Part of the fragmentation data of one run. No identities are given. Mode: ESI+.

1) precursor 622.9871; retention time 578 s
559.020 (53), 558.016 (458), 541.006 (132), 540.005 (999), 478.992 (56), 477.989 (419), 475.992 (247), 457.982 (87), 455.984 (271), 415.971 (166), 413.974 (153), 395.965 (78), 393.971 (275), 373.962 (79), 353.956 (46), 351.957 (139), 349.965 (41), 333.946 (54), 331.950 (155), 329.959 (41), 311.946 (53), 291.939 (57), 290.926 (64), 289.941 (69), 287.947 (42), 274.928 (51), 269.936 (58), 248.979 (46)

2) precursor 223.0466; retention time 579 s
211.006 (190), 209.014 (393), 207.031 (999), 205.040 (146), 198.106 (200), 191.000 (404), 181.076 (404), 180.963 (130), 170.052 (161), 167.055 (189), 163.967 (132), 159.083 (140), 156.070 (284), 151.087 (148), 147.120 (154), 146.068 (144), 133.996 (202), 133.050 (152), 132.077 (159), 120.084 (196), 118.070 (171), 116.048 (150), 101.940 (204)

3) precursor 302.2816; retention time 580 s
285.298 (257), 285.102 (121), 285.011 (70), 284.295 (999), 268.292 (82), 263.735 (102), 261.097 (59), 258.276 (329), 256.247 (89), 255.169 (59), 240.271 (112), 232.038 (62), 223.024 (88), 219.104 (90), 214.162 (66), 212.149 (77), 204.096 (64), 203.928 (63), 197.061 (67), 186.937 (65), 173.064 (88), 160.070 (111), 143.068 (95), 123.079 (82), 106.088 (160), 104.112 (99), 102.092 (227), 95.085 (85)

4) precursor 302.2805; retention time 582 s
300.211 (324), 287.079 (257), 286.924 (278), 285.291 (226), 284.297 (339), 284.261 (293), 241.112 (217), 220.093 (266), 217.118 (211), 217.078 (299), 212.943 (339), 212.194 (214), 207.194 (376), 185.112 (293), 184.146 (293), 173.014 (235), 172.935 (214), 163.104 (223), 148.066 (272), 147.116 (296), 137.059 (385), 136.118 (312), 136.062 (999), 133.105 (284), 121.065 (275), 113.060 (251), 107.048 (223), 106.091 (263)

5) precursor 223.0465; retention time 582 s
221.065 (114), 214.982 (122), 209.012 (769), 208.086 (999), 208.030 (169), 207.028 (362), 204.934 (179), 203.109 (121), 198.102 (415), 191.002 (337), 187.028 (146), 181.075 (596), 180.098 (111), 180.070 (119), 169.031 (111), 168.056 (136), 156.067 (284), 155.071 (126), 149.094 (341), 143.057 (131), 142.050 (164), 139.074 (124), 121.078 (131), 117.060 (203), 105.071 (136)

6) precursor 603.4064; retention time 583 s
601.511 (214), 600.502 (130), 568.271 (108), 492.039 (136), 477.054 (106), 472.376 (113), 456.364 (106), 441.066 (106), 429.005 (123), 422.222 (111), 396.167 (117), 390.028 (119), 387.205 (129), 382.188 (115), 377.098 (165), 354.059 (113), 338.972 (115), 308.771 (106), 303.198 (108), 261.108 (110), 252.150 (124), 251.149 (999), 234.127 (152), 172.036 (142), 166.062 (200), 158.968 (122), 142.951 (117), 141.124 (213)

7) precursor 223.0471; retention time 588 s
209.011 (999), 208.033 (195), 207.134 (180), 207.027 (369), 192.979 (192), 191.001 (417), 189.008 (187), 188.966 (187), 177.097 (170), 170.035 (205), 167.056 (177), 167.019 (202), 165.018 (202), 150.128 (192), 149.897 (207), 124.076 (172), 120.083 (240)

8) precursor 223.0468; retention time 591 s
216.980 (281), 210.021 (359), 209.014 (953), 208.036 (430), 207.032 (999), 194.115 (281), 192.000 (455), 190.997 (914), 171.065 (323), 168.148 (238), 162.965 (260), 160.941 (288), 145.047 (331), 140.027 (281), 137.088 (345), 135.113 (323), 133.076 (263), 120.084 (395), 109.068 (270), 108.043 (402), 98.015 (455)

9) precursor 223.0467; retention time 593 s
210.008 (212), 209.011 (912), 207.030 (999), 191.995 (203), 190.998 (724), 189.959 (257), 171.109 (218), 171.018 (239), 165.090 (233), 162.138 (209), 155.021 (203), 154.065 (377), 146.096 (260), 143.069 (323), 137.064 (239), 133.013 (260)

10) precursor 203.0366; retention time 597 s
188.054 (110), 187.055 (52), 186.049 (999), 185.040 (770), 167.919 (56), 154.084 (56), 147.024 (54), 143.975 (46), 143.079 (68), 130.065 (47), 125.006 (126), 116.975 (49), 114.948 (54), 113.095 (58), 98.015 (48)

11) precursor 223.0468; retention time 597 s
218.997 (221), 217.050 (208), 209.008 (847), 207.031 (999), 195.994 (223), 191.989 (223), 191.001 (989), 189.094 (180), 178.132 (183), 163.116 (203), 133.059 (170), 128.076 (218), 96.950 (172)

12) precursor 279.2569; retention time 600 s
236.171 (584), 233.146 (564), 223.106 (462), 221.115 (571), 219.053 (483), 205.084 (476), 204.947 (598), 202.100 (578), 193.084 (754), 185.059 (564), 176.927 (666), 165.052 (992), 139.127 (788), 133.103 (544), 128.045 (530), 124.079 (496), 97.065 (578), 95.063 (999)

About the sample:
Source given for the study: Colostethus panamansis
Instrument: maXis
Medium: R2A broth
Extract: ethyl acetate
Setting: dorsal skin
Data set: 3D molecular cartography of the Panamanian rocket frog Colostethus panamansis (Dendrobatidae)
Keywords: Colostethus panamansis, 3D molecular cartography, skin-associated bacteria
